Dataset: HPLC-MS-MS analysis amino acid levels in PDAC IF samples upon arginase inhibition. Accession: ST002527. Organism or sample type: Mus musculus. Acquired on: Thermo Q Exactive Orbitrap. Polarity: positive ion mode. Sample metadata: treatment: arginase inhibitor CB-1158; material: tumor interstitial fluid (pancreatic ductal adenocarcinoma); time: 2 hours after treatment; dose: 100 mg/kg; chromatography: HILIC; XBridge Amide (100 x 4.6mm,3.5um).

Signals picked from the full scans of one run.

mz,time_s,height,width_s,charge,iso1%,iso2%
453.1665,241,3.8e5,6,1,25,-
445.2339,241,3.2e5,19,1,26,-
368.4244,241,2.1e5,7,-,-,-
480.3265,241,1.5e5,7,2,45,-
285.1095,241,9.4e4,6,-,-,-
114.8925,241,7.3e4,7,-,-,-
137.0708,241,6.4e4,9,-,-,-
411.2499,241,5.8e4,4,-,-,-
375.1923,241,5.7e4,6,-,-,-
198.1850,241,4.9e4,6,-,-,-
341.1483,241,3.8e4,6,-,-,-
295.2266,241,3.3e4,7,-,-,-
334.3097,243,4.4e5,7,-,-,-
286.3101,243,4.3e5,7,1,16,-
429.2918,243,2.5e5,7,2,36,-
401.2285,243,2.3e5,7,-,-,-
252.1567,243,1.8e5,17,-,-,-
422.3471,243,1.3e5,6,-,-,-
468.1911,243,1.1e5,6,-,-,-
394.2582,243,7.8e4,7,-,-,-
270.3153,244,8.4e5,7,-,-,-
431.1772,244,6.2e5,14,-,-,-
268.1308,244,2.8e5,15,1,25,-
451.3049,244,2.0e5,7,2,41,-
407.2789,244,1.9e5,7,-,-,-
473.3179,244,1.7e5,6,2,53,-
172.1330,244,1.4e5,16,-,-,-
401.1924,244,1.4e5,9,-,-,-
466.3725,244,1.3e5,8,-,-,-
386.2750,244,1.3e5,8,-,-,-
330.2636,244,1.2e5,9,-,-,-
228.1592,244,1.0e5,13,-,-,-
337.2372,244,6.6e4,8,-,-,-
96.8021,245,5.7e5,8,-,-,-
469.1957,245,3.3e5,7,-,-,-
456.4038,245,3.3e5,6,-,-,-
89.0589,245,2.6e5,7,-,-,-
242.2840,245,2.6e5,8,-,-,-
495.2558,245,2.5e5,7,-,-,-
387.4922,245,2.5e5,7,-,-,-
474.3262,245,2.4e5,8,-,-,-
243.0990,245,2.3e5,7,-,-,-
430.3006,245,2.2e5,7,-,-,-
246.1519,245,2.2e5,7,-,-,-
300.2896,245,2.1e5,7,-,-,-
343.1881,245,2.0e5,6,-,-,-
430.3895,245,1.8e5,9,-,-,-
451.2293,245,1.6e5,10,-,-,-
229.1911,245,1.5e5,10,-,-,-
318.2788,245,1.5e5,7,-,-,-
190.1435,245,1.5e5,10,-,-,-
215.1752,245,1.5e5,7,-,-,-
124.9996,245,1.3e5,11,-,-,-
97.0529,245,1.3e5,7,-,-,-
306.2556,245,1.2e5,10,-,-,-
422.2846,245,1.2e5,8,-,-,-
106.2909,245,1.1e5,8,-,-,-
407.2031,245,1.1e5,6,-,-,-
444.2982,245,1.0e5,7,-,-,-
314.3413,245,8.2e4,13,-,-,-
369.3828,245,7.6e4,7,-,-,-
201.1120,245,6.0e4,8,-,-,-
319.2259,245,5.9e4,10,-,-,-
391.1884,245,5.5e4,8,-,-,-
198.0523,247,8.5e5,18,1,8,-
372.3101,247,8.2e5,7,-,-,-
480.3441,247,7.5e5,7,1,24,-
398.3252,247,6.7e5,7,1,29,-
448.3415,247,6.2e5,7,1,29,-
370.2945,247,6.1e5,7,-,-,-
466.3280,247,5.7e5,7,-,-,-
370.2586,247,5.7e5,8,1,22,33
228.2683,247,5.1e5,7,-,-,-
478.2917,247,4.9e5,7,-,-,-
343.2951,247,4.8e5,7,-,-,-
386.9287,247,4.7e5,8,3,56,-
468.3078,247,4.0e5,7,-,-,-
464.3130,247,3.9e5,7,1,39,-
480.3085,247,3.4e5,7,1,39,-
396.3101,247,3.2e5,7,-,-,-
299.1612,247,3.1e5,8,-,-,-
67.0417,247,2.8e5,121,-,-,-
464.3357,247,2.8e5,7,-,-,-
437.2140,247,2.8e5,9,-,-,-
490.3208,247,2.8e5,7,-,-,-
432.1917,247,2.7e5,7,-,-,-
423.1981,247,2.6e5,7,-,-,-
368.2797,247,2.5e5,6,-,-,-
184.0732,247,2.4e5,7,-,-,-
393.1867,247,2.2e5,7,-,-,-
446.2947,247,2.1e5,6,-,-,-
460.3104,247,2.1e5,9,-,-,-
214.2527,247,2.1e5,9,-,-,-
402.3581,247,2.1e5,9,-,-,-
489.3133,247,2.0e5,7,-,-,-
371.3273,247,2.0e5,7,-,-,-
416.2852,247,1.9e5,7,-,-,-
440.3370,247,1.9e5,7,-,-,-
344.2783,247,1.8e5,7,-,-,-
246.2061,247,1.8e5,30,-,-,-
